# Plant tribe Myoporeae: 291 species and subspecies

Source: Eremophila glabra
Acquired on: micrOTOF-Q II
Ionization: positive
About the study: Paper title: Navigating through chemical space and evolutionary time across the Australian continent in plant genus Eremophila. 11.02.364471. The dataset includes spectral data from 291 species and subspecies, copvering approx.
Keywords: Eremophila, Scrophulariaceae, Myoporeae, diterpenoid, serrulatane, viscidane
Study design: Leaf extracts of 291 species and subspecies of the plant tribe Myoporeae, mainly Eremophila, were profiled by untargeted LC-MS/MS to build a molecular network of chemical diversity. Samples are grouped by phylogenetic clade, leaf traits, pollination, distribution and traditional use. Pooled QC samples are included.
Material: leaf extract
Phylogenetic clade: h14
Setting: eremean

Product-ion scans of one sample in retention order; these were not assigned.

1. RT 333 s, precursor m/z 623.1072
271.0598 (999), 623.1157 (226), 272.0622 (125), 317.0592 (94), 447.0899 (90), 479.1342 (51), 113.0252 (45)

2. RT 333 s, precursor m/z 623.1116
271.0593 (999), 623.1151 (263), 317.0610 (128), 447.1026 (120), 272.0622 (114), 539.6670 (67), 480.1074 (57), 71.0486 (55), 273.0537 (51), 163.0432 (46), 325.1142 (44), 479.1339 (43)

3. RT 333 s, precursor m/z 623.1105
271.0604 (999), 623.1196 (283), 272.0638 (252), 163.0461 (103), 317.0463 (97), 447.0905 (74), 271.1488 (67), 273.0684 (60), 87.0448 (54), 323.1340 (52), 449.1060 (52), 479.1392 (50), 325.0911 (46), 448.1148 (43), 129.0674 (40)

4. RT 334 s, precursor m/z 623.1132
271.0562 (999), 623.1216 (216), 272.0652 (152), 479.1358 (101), 447.0902 (86), 325.0899 (65), 85.0285 (59), 163.0368 (58), 317.0704 (51), 205.9501 (40)

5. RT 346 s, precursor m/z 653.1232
301.0685 (999), 85.0280 (294), 302.0779 (239), 163.0364 (191), 533.0867 (148), 129.0526 (134), 71.0494 (132), 477.0943 (126), 325.0898 (69), 532.0524 (57), 371.0150 (56), 130.0663 (55)

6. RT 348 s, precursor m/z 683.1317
331.0801 (999), 332.0867 (128), 507.1049 (86), 333.0950 (54), 639.1196 (42)

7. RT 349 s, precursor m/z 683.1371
331.0796 (999), 332.0846 (164), 507.1207 (84)

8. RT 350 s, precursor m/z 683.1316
331.0814 (999), 507.1166 (135), 332.0862 (130)

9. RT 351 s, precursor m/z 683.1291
331.0790 (999), 332.0917 (173), 507.1126 (73)

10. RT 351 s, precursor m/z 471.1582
163.0394 (999), 85.0280 (384), 71.0486 (336), 129.0566 (191), 325.0883 (177), 147.0645 (91), 164.0421 (81)

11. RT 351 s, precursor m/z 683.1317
331.0814 (999), 683.1418 (417), 332.0832 (201), 507.1182 (94)

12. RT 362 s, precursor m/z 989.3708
325.0944 (999), 471.1465 (357), 163.0393 (250), 326.0919 (167), 479.1489 (112), 327.1006 (100), 472.1542 (96), 435.1142 (68), 347.1866 (65), 259.1653 (56), 473.1501 (54), 291.1254 (53), 71.0413 (52), 431.1907 (52), 317.0982 (50), 309.1064 (49)

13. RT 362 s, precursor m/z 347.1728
273.1140 (999), 243.1017 (650), 329.1753 (477), 241.0892 (259), 274.1183 (227), 255.1035 (218), 311.1644 (200), 225.0901 (175), 244.1042 (174), 227.0730 (166), 312.1761 (150), 291.1227 (137), 197.0954 (127), 199.1119 (123), 293.1440 (111), 329.1281 (110), 169.1349 (106), 229.0883 (105), 265.1550 (97), 330.1798 (97), 209.0910 (95), 311.2371 (92), 183.0787 (85), 185.0992 (80), 215.1165 (77), 179.0830 (72), 243.2003 (70), 257.1121 (69)

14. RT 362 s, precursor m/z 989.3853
325.0890 (999), 471.1431 (264), 163.0376 (164), 347.1889 (139), 326.0927 (127), 479.1636 (102), 493.2338 (69), 309.1021 (67), 493.2787 (55), 329.1641 (48), 643.2037 (46), 291.1237 (44), 307.0794 (42)

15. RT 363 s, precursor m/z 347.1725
273.1128 (999), 243.1019 (689), 329.1753 (396), 227.0702 (133), 311.1605 (129), 241.0837 (127), 197.0937 (125), 274.1168 (123), 330.1803 (115), 244.1064 (114), 225.0954 (95), 242.0914 (88), 183.0845 (83), 185.0907 (74), 255.1038 (70), 259.0927 (67), 171.0821 (64), 229.0843 (60), 199.1022 (57), 275.1214 (57), 291.1176 (54), 180.0941 (49), 181.0716 (48), 223.0747 (45), 159.0783 (44), 265.1806 (44), 211.0676 (43), 211.1090 (42)

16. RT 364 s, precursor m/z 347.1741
273.1124 (999), 243.1017 (812), 329.1743 (411), 274.1156 (239), 241.0894 (230), 311.1657 (210), 197.0972 (167), 225.0888 (155), 227.0692 (147), 330.1767 (141), 229.0809 (124), 244.1017 (118), 259.0931 (102), 255.0993 (98), 183.0834 (95), 237.0842 (90), 291.1189 (82), 199.1161 (80), 223.0961 (74), 242.0926 (73), 159.0840 (65), 215.0693 (62), 291.1631 (61), 171.0831 (60), 293.1470 (60), 209.0909 (56), 185.0935 (52), 181.0640 (51)

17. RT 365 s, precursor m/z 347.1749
273.1123 (999), 243.1017 (793), 329.1749 (687), 241.0860 (331), 311.1603 (289), 330.1805 (249), 274.1140 (213), 244.1090 (195), 255.1051 (165), 171.0801 (150), 197.1035 (130), 259.1010 (130), 229.0973 (121), 291.1216 (108), 183.0819 (107), 225.0863 (95), 211.1166 (93), 195.0807 (92), 312.1714 (87), 83.0849 (85), 185.0897 (82), 199.1138 (81), 227.1076 (80), 159.0771 (80), 227.0609 (77), 225.1252 (77), 293.1548 (75), 209.0829 (72)

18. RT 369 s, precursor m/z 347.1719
273.1142 (999), 243.1056 (482), 329.1749 (378), 241.0853 (188), 255.1019 (160), 274.1156 (145), 311.1684 (118), 171.0804 (101), 157.0656 (76), 291.1246 (73), 197.0932 (68), 312.1630 (65), 183.0815 (63), 259.0910 (61), 159.0784 (61), 224.1062 (61), 198.0971 (60), 95.0855 (58), 158.0723 (52), 187.0721 (51), 211.1240 (50), 226.0816 (50), 213.0543 (47), 225.0933 (46), 292.1255 (46), 201.0581 (45), 244.1135 (44), 169.1009 (43)

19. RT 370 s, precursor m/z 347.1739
273.1147 (999), 243.1018 (350), 329.1798 (291), 255.0964 (197), 274.1193 (196), 311.1642 (170), 241.0857 (133), 244.1055 (126), 255.1384 (88), 293.1440 (85), 225.0910 (83), 330.1693 (76), 171.0762 (74), 203.0726 (67), 227.0684 (62), 197.0993 (61), 211.1039 (61), 291.1220 (60), 169.0754 (57), 209.0911 (57), 186.0974 (57), 237.0915 (57), 183.0798 (54), 199.1048 (53), 215.1074 (52), 201.0609 (51), 253.1587 (51), 229.0872 (48)

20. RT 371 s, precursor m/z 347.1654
273.1106 (999), 243.1019 (451), 329.1768 (339), 241.0861 (214), 274.1168 (203), 259.0993 (101), 311.1607 (101), 265.1582 (96), 255.0992 (88), 244.1072 (85), 227.0692 (74), 330.1772 (71), 183.0844 (66), 203.0693 (62), 225.0896 (57), 199.1118 (56), 212.1154 (55), 197.0964 (52), 205.0833 (51), 159.0817 (49), 211.1099 (49), 169.0748 (46), 293.1479 (46), 312.1567 (46), 229.0876 (44), 171.0763 (43), 253.1637 (43)

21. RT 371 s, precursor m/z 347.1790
273.1133 (999), 243.0999 (375), 329.1729 (225), 241.0926 (173), 274.1111 (119), 255.1004 (110), 311.1666 (100), 211.1108 (95), 197.0970 (88), 185.0966 (71), 225.0894 (71), 291.1199 (69), 259.0948 (66), 171.0822 (61), 293.1593 (61), 227.0718 (59), 244.1202 (56), 199.1288 (50), 265.1580 (49), 229.0956 (49), 242.0844 (49), 225.1395 (44), 275.1368 (41), 312.1697 (41)

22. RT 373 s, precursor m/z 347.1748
273.1143 (999), 243.1032 (367), 329.1760 (291), 241.0894 (249), 274.1127 (149), 227.0681 (145), 255.1054 (140), 311.1586 (139), 197.0969 (97), 199.1114 (95), 330.1819 (79), 291.1227 (78), 225.0916 (72), 159.0792 (68), 293.1466 (65), 244.1023 (65), 259.0974 (63), 223.1084 (61), 203.0704 (60), 209.1006 (55), 237.1326 (51), 184.0900 (48), 195.0789 (47), 185.0914 (44), 265.1636 (44), 157.0686 (43), 239.1416 (40)

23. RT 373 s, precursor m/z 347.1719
273.1120 (999), 243.1015 (373), 329.1765 (241), 274.1141 (147), 255.1026 (135), 241.0868 (102), 244.1105 (93), 259.0935 (84), 197.0935 (76), 225.0883 (71), 229.0862 (68), 291.1207 (59), 311.1673 (57), 211.1076 (56), 95.0834 (48), 312.1608 (48), 330.1785 (47), 159.0846 (44), 83.0849 (44), 199.1101 (44), 237.0833 (42), 169.0603 (41), 203.0713 (41)

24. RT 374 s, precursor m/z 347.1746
273.1114 (999), 243.1038 (405), 329.1741 (361), 274.1192 (168), 197.0931 (132), 241.0850 (122), 291.1179 (93), 244.1072 (92), 311.1644 (80), 225.0983 (70), 330.1799 (67), 159.0769 (66), 255.1020 (66), 227.0737 (65), 199.1087 (61), 183.0809 (57), 293.1532 (56), 185.0927 (53), 242.0927 (48), 312.1634 (45), 201.0542 (41), 259.1027 (41), 203.0796 (40)

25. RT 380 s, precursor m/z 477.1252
163.0392 (999), 325.0929 (286), 164.0399 (124), 97.0276 (67), 153.0537 (55), 307.0767 (49), 326.0967 (49), 123.0449 (41)

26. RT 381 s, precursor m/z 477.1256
163.0393 (999), 325.0924 (131), 164.0454 (109), 97.0285 (68), 325.1469 (58), 153.0546 (43)

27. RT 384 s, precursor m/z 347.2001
273.1137 (999), 243.1023 (285), 329.1777 (255), 241.0889 (212), 274.1096 (164), 255.1054 (109), 244.1049 (96), 199.1101 (90), 213.1310 (90), 227.0708 (89), 211.1115 (87), 227.1054 (80), 275.1396 (75), 291.1207 (72), 223.0770 (70), 215.1087 (69), 181.0966 (68), 311.1639 (66), 225.0925 (62), 223.1299 (59), 237.0849 (57), 242.1154 (56), 197.0957 (55), 213.0956 (54), 105.0711 (52), 183.0793 (52), 267.1673 (48), 312.1587 (48)

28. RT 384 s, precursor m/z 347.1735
273.1124 (999), 274.1163 (172), 329.1781 (133), 255.1093 (104), 243.1007 (92), 311.1707 (66), 211.1147 (56), 291.1268 (56), 275.1161 (55), 227.0735 (53), 313.1830 (49), 241.0872 (45), 330.1786 (40)

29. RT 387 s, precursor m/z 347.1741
273.1113 (999), 274.1183 (144), 329.1711 (112), 291.1242 (67), 211.1062 (47), 255.0978 (44), 237.0879 (42), 243.0997 (41)

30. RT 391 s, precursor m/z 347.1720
273.1121 (999), 274.1158 (214), 243.0999 (135), 255.0988 (101), 291.1311 (64), 329.1750 (63), 241.0854 (57), 330.1813 (45), 211.1129 (44)

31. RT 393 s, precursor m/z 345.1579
273.1140 (999), 243.1020 (482), 329.1773 (256), 241.0841 (193), 255.1017 (148), 311.1647 (110), 327.1586 (107), 291.1204 (92), 259.0977 (91), 227.0767 (83), 211.1120 (81), 197.1076 (73), 274.1148 (73), 287.1243 (72), 165.0695 (68), 328.1790 (64), 181.0620 (62), 265.1609 (59), 171.0798 (49), 225.0867 (48), 201.0529 (40)

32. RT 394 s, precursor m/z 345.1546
273.1109 (999), 243.1010 (553), 241.0840 (264), 329.1733 (209), 197.1005 (168), 255.0972 (118), 327.1637 (112), 195.0851 (106), 274.1179 (98), 183.0799 (92), 211.1091 (90), 242.0846 (86), 244.1066 (86), 311.1645 (85), 199.1064 (84), 287.1249 (84), 223.1081 (81), 225.0956 (76), 179.0952 (71), 215.0719 (71), 198.1027 (69), 291.1209 (65), 171.0795 (62), 209.0885 (62), 309.1558 (62), 203.0673 (57), 227.0685 (56), 157.0634 (55)

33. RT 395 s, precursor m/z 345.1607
273.1132 (999), 243.1031 (782), 329.1687 (400), 241.0888 (324), 197.0997 (250), 225.0888 (182), 311.1598 (176), 255.1048 (172), 328.1620 (172), 227.0676 (158), 327.1521 (144), 244.1007 (123), 211.1063 (120), 259.0986 (118), 159.0784 (117), 237.1194 (117), 293.1400 (113), 203.0683 (111), 209.0975 (109), 327.1906 (102), 265.1586 (101), 291.1240 (99), 179.0836 (95), 183.0831 (88), 229.0847 (86), 239.1262 (81), 185.1186 (78), 205.0856 (77)

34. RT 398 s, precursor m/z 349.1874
273.1105 (999), 243.0988 (675), 313.1760 (668), 274.1147 (614), 331.1911 (585), 329.1774 (419), 225.1249 (375), 243.1345 (323), 159.0798 (291), 241.0869 (288), 211.1125 (267), 330.1907 (267), 197.0929 (256), 295.1683 (238), 203.0684 (225), 311.1653 (221), 229.0883 (212), 312.1742 (196), 201.0528 (192), 244.1034 (188), 205.0821 (183), 183.0751 (182), 239.1029 (182), 332.1929 (182), 267.1938 (159), 242.0880 (147), 225.0876 (146), 173.0993 (134)

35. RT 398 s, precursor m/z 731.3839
329.1763 (999), 331.1875 (913), 347.1876 (811), 349.2040 (605), 291.1217 (347), 330.1819 (324), 273.1125 (285), 348.1835 (233), 350.2045 (228), 332.1922 (131), 311.1605 (123), 292.1226 (115), 274.1150 (77), 243.0984 (76), 659.4066 (56), 287.1367 (53), 333.1949 (49), 159.0784 (46), 249.1151 (45), 109.1012 (45), 312.2133 (44)

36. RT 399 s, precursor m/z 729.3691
329.1739 (999), 347.1838 (653), 331.1892 (349), 273.1121 (319), 291.1283 (248), 349.2039 (204), 330.1773 (178), 348.1875 (164), 311.1645 (162), 292.1278 (74), 243.1019 (69), 259.1074 (60), 350.1977 (48), 274.1186 (47)

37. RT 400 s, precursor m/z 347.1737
273.1105 (999), 243.1022 (547), 329.1720 (375), 241.0886 (219), 331.1885 (177), 274.1174 (150), 311.1639 (144), 244.1039 (128), 313.1809 (127), 259.0980 (122), 211.1118 (121), 227.0697 (114), 255.0996 (112), 291.1258 (102), 225.1243 (97), 239.1060 (86), 225.0881 (85), 197.1023 (73), 295.1624 (68), 199.1095 (66), 183.0797 (62), 195.0793 (62), 203.0664 (62), 227.1040 (60), 209.0933 (60), 330.1852 (59), 159.0832 (58), 205.0807 (57)

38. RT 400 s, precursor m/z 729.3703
347.1848 (999), 329.1742 (961), 291.1226 (452), 273.1088 (388), 331.1896 (264), 349.1999 (233), 330.1775 (230), 348.1899 (228), 243.1024 (142), 311.1636 (98), 259.0909 (85), 312.1646 (71), 292.1286 (59), 301.1944 (42)

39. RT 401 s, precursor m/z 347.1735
273.1124 (999), 243.1010 (481), 329.1772 (420), 241.0850 (226), 274.1172 (211), 255.1012 (145), 311.1619 (126), 225.0913 (120), 197.0955 (113), 244.1041 (105), 199.1120 (101), 159.0775 (84), 293.1515 (81), 331.1845 (78), 330.1747 (77), 259.0938 (67), 291.1216 (67), 227.0695 (67), 185.0965 (65), 211.1115 (64), 209.0931 (58), 237.0929 (56), 312.1649 (54), 223.1093 (49), 265.1622 (46), 313.1785 (45), 229.0861 (44), 239.1087 (43)

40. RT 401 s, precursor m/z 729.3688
329.1750 (999), 347.1837 (798), 291.1201 (433), 330.1769 (294), 273.1108 (253), 311.1672 (216), 331.1844 (183), 348.1904 (163), 349.1920 (129), 243.1028 (99), 292.1259 (92), 274.1127 (59), 675.3551 (54)

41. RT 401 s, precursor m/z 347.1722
273.1124 (999), 243.0997 (597), 329.1738 (476), 241.0872 (258), 274.1147 (231), 311.1635 (147), 197.0965 (146), 255.1006 (117), 227.0675 (113), 244.1057 (106), 225.1223 (90), 330.1814 (89), 291.1251 (87), 225.0910 (80), 159.0800 (77), 259.0939 (68), 185.0931 (66), 331.1949 (62), 199.1133 (62), 211.1114 (56), 183.0824 (55), 229.0902 (53), 293.1495 (53), 95.0835 (46), 187.1077 (45), 265.1526 (43), 203.0695 (43), 211.0793 (43)

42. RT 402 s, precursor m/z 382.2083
329.1746 (999), 273.1075 (910), 243.1002 (485), 311.1605 (442), 347.1902 (336), 274.1164 (251), 255.1017 (234), 330.1751 (200), 241.0839 (159), 259.1000 (150), 293.1577 (148), 227.0748 (141), 330.2257 (137), 229.0834 (129), 291.1217 (115), 203.0769 (114), 241.1319 (110), 281.1649 (107), 159.0747 (101), 331.1812 (101), 95.0844 (99), 196.0985 (90), 253.1237 (74), 301.1793 (74), 225.1229 (73), 229.1270 (73), 239.1427 (71), 329.2814 (69)

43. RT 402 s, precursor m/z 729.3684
329.1756 (999), 347.1859 (935), 291.1223 (521), 273.1112 (489), 330.1765 (307), 311.1656 (231), 348.1881 (202), 243.1025 (138), 274.1165 (81), 292.1228 (79), 331.1875 (73), 349.1943 (73), 312.1598 (53), 365.1926 (50), 259.0968 (45)

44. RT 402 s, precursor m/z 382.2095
273.1126 (999), 329.1756 (761), 330.1811 (353), 243.1020 (323), 347.1961 (274), 311.1675 (229), 225.1190 (187), 293.1498 (182), 274.1162 (178), 227.0706 (172), 281.1604 (148), 312.1617 (148), 255.1050 (142), 259.0967 (131), 95.0842 (124), 265.1219 (103), 241.0917 (99), 229.0969 (93), 227.1017 (86), 244.1096 (86), 230.0908 (82), 274.1660 (79), 291.1172 (75), 295.1759 (73), 197.1018 (69), 256.1035 (67), 203.0742 (66), 251.1385 (65)

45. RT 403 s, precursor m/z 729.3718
329.1762 (999), 347.1838 (665), 291.1212 (356), 273.1113 (335), 330.1757 (232), 348.1915 (131), 243.1027 (107), 331.1897 (107), 311.1644 (96), 292.1255 (59), 274.1169 (55), 365.1984 (45)

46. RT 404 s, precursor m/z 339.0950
177.0554 (999), 145.0313 (316), 178.0562 (121), 97.0275 (77), 179.0577 (59), 146.0427 (55)

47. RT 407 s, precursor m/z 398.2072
273.1115 (999), 243.1000 (437), 329.1749 (306), 275.1291 (243), 311.1614 (202), 293.1539 (196), 274.1161 (181), 159.0789 (179), 287.1249 (159), 203.0727 (145), 269.1189 (142), 223.1104 (140), 251.1078 (131), 227.0698 (125), 291.1329 (119), 255.1033 (116), 158.0829 (112), 225.0942 (108), 241.0816 (106), 330.1847 (103), 225.1272 (95), 211.1142 (92), 215.0626 (92), 244.1130 (85), 95.0866 (84), 170.0947 (82), 201.0583 (78), 183.0800 (76)

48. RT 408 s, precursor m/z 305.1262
243.1019 (999), 269.1152 (782), 287.1300 (510), 223.1163 (349), 251.1066 (291), 197.0950 (269), 241.0873 (235), 244.1018 (209), 227.0747 (207), 225.0901 (200), 183.0823 (193), 225.1207 (145), 184.0854 (129), 270.1199 (101), 169.1012 (100), 181.0706 (100), 288.1346 (100), 209.0578 (99), 242.0909 (96), 195.1001 (95), 157.0808 (87), 205.0958 (84), 182.0752 (73), 185.0918 (70), 209.0955 (69), 239.1007 (63), 252.1125 (62), 171.0857 (58)

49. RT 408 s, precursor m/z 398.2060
273.1128 (999), 243.1010 (334), 329.1740 (303), 275.1388 (206), 274.1130 (180), 241.1126 (177), 269.1209 (156), 95.0853 (140), 291.1325 (124), 255.0983 (123), 185.0947 (95), 225.0904 (95), 229.0865 (91), 330.1687 (88), 159.0779 (87), 183.0815 (87), 287.1392 (84), 209.0939 (83), 227.0701 (83), 293.1655 (83), 251.1063 (81), 311.1706 (79), 244.1012 (78), 207.1152 (73), 225.1213 (69), 185.0591 (67), 312.1655 (59), 330.2240 (59)

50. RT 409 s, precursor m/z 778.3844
398.2180 (999), 287.1281 (712), 347.1862 (594), 269.1201 (319), 291.1208 (297), 399.2198 (282), 363.1713 (212), 364.1821 (154), 243.0967 (141), 273.1133 (139), 305.1382 (139), 348.1861 (123), 329.1740 (120), 275.1354 (112), 257.1162 (97), 288.1370 (95), 274.1088 (74), 292.1326 (72), 299.1868 (71), 644.6791 (68), 306.1546 (67), 365.2099 (65), 83.0792 (64), 270.1619 (63), 366.2378 (61), 87.9142 (59), 293.1441 (59), 345.2151 (59)

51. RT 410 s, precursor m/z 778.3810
398.2184 (999), 287.1245 (647), 347.1840 (548), 269.1162 (392), 291.1194 (279), 348.1906 (248), 305.1330 (229), 329.1766 (223), 363.1822 (208), 364.2105 (174), 399.2189 (156), 243.1058 (153), 292.1310 (116), 273.1079 (104), 288.1286 (99), 270.1252 (96), 400.2402 (80), 275.1228 (74), 289.1341 (69), 345.1700 (65), 274.1209 (63), 203.0842 (51), 161.9707 (49), 270.1935 (48), 306.1354 (46), 257.1352 (41), 255.1079 (40)
